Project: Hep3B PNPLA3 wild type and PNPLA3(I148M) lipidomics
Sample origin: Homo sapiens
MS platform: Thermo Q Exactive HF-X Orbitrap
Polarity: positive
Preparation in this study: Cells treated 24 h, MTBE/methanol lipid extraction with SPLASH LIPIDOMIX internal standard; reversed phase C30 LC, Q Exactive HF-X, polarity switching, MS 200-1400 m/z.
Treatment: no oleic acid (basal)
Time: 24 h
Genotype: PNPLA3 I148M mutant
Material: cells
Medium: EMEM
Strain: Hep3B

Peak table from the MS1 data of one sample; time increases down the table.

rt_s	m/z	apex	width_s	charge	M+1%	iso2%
530	659.5996	8.3e5	24	1	22	-
530	822.5676	8.1e5	9	1	75	-
533	854.5689	2.7e6	11	1	54	-
535	738.5304	1.1e6	10	1	42	-
536	821.5319	7.5e6	11	1	49	12
536	702.5059	7.4e6	27	1	48	-
536	843.5139	4.0e6	11	1	50	14
536	750.5635	3.3e6	9	1	46	15
536	623.5028	3.3e6	8	1	46	11
536	722.5327	2.5e6	13	-	-	-
536	803.5212	1.6e6	10	-	-	-
536	883.5328	1.5e6	8	1	58	16
536	637.6238	1.3e6	26	-	-	-
536	802.5245	9.5e5	22	-	-	-
536	859.4817	7.2e5	11	1	54	-
536	712.5270	6.5e5	12	1	33	-
536	865.4952	6.3e5	12	-	-	-
537	697.5249	6.4e6	9	1	42	9
537	900.5588	4.0e6	8	1	56	16
537	878.5691	2.2e6	9	1	57	23
537	782.5425	9.2e5	14	1	27	-
541	782.4964	2.7e6	8	1	50	16
543	683.6085	2.3e6	87	1	53	-
545	769.4991	9.2e5	11	-	-	-
545	657.5923	4.7e6	20	1	50	-
545	764.5436	4.1e6	14	1	49	-
545	311.2577	3.0e6	15	1	23	-
545	747.5169	2.0e6	12	1	30	-
545	772.5473	8.6e5	22	1	45	-
547	639.5821	1.1e6	20	-	-	-
547	808.5119	1.1e6	10	1	46	-
547	611.5033	7.1e5	6	-	-	-
548	800.5191	3.1e6	13	1	62	-
548	888.5599	1.0e6	6	1	46	-
550	1356.0046	1.5e6	9	1	89	45
550	836.4627	8.4e5	14	1	54	-
551	716.4626	3.4e6	11	1	46	18
551	690.5057	3.3e6	17	1	43	14
551	1153.7196	2.0e6	5	1	64	30
551	768.4756	1.3e6	12	-	-	-
551	814.5583	8.6e5	10	1	51	-
551	1379.0591	8.2e5	8	-	-	-
551	700.9892	7.1e5	7	-	-	-
551	684.5150	6.7e5	11	-	-	-
551	762.4621	6.2e5	13	-	-	-
552	214.3670	7.5e5	9	-	-	-
552	689.4961	6.7e5	7	-	-	-
552	678.8258	6.3e5	6	-	-	-
553	678.4531	1.6e6	9	-	-	-
553	739.5133	1.3e6	10	-	-	-
553	791.5283	6.5e5	6	-	-	-
554	673.3688	1.4e6	11	-	-	-
554	683.7033	1.3e6	13	-	-	-
554	749.5521	1.2e6	11	-	-	-
554	864.5742	1.1e6	7	1	52	-
554	696.1575	7.4e5	9	-	-	-
554	707.0223	7.3e5	10	-	-	-
555	750.5632	3.8e6	13	1	44	20
555	801.5925	1.1e6	12	1	51	-
555	758.4716	1.1e6	6	1	46	-
555	595.4721	1.2e6	8	1	34	-
556	824.5794	1.9e6	14	1	53	-
557	713.9973	7.1e5	6	-	-	-
558	826.5352	4.4e6	14	1	56	24
558	634.4797	3.1e6	13	1	34	14
558	717.5256	2.0e6	52	-	-	-
558	800.5788	1.5e6	11	-	-	-
558	637.6238	1.0e6	21	1	38	-
558	659.5126	9.6e5	13	-	-	-
558	822.5661	9.1e5	12	-	-	-
558	1440.0048	8.0e5	6	-	-	-
559	1382.0211	1.4e6	11	1	89	-
559	788.5186	9.2e5	11	-	-	-
559	682.5611	7.1e5	4	-	-	-
560	840.5727	1.2e6	11	-	-	-
560	214.3641	1.1e6	19	-	-	-
560	636.4588	9.2e5	10	1	48	-
560	1010.6628	7.7e5	6	1	58	-
561	742.4775	3.9e6	19	1	43	20
561	748.5528	3.0e6	24	1	43	-
561	794.4925	1.2e6	20	-	-	-
561	704.6160	1.2e6	18	1	47	-
561	704.6348	1.1e6	21	-	-	-
561	715.5112	1.1e6	19	2	75	-
561	862.4777	9.8e5	14	1	51	-
562	704.5796	3.0e6	19	1	37	-
562	727.0067	1.1e6	10	-	-	-
562	788.4754	7.4e5	17	1	53	-
562	1431.0197	7.0e5	15	1	62	-
563	1408.0369	3.2e6	13	1	79	45
563	710.5292	8.3e5	9	2	120	-
563	841.5783	7.9e5	9	-	-	-
563	704.8563	6.9e5	20	-	-	-
564	699.0905	2.2e6	17	-	-	-
564	710.0168	2.1e6	16	-	-	-
564	700.0812	9.3e5	19	-	-	-
564	773.5306	8.3e5	9	-	-	-
564	704.1674	6.8e5	18	1	47	-
564	1430.0189	6.6e5	16	-	-	-
565	883.5326	4.1e6	5	1	55	-
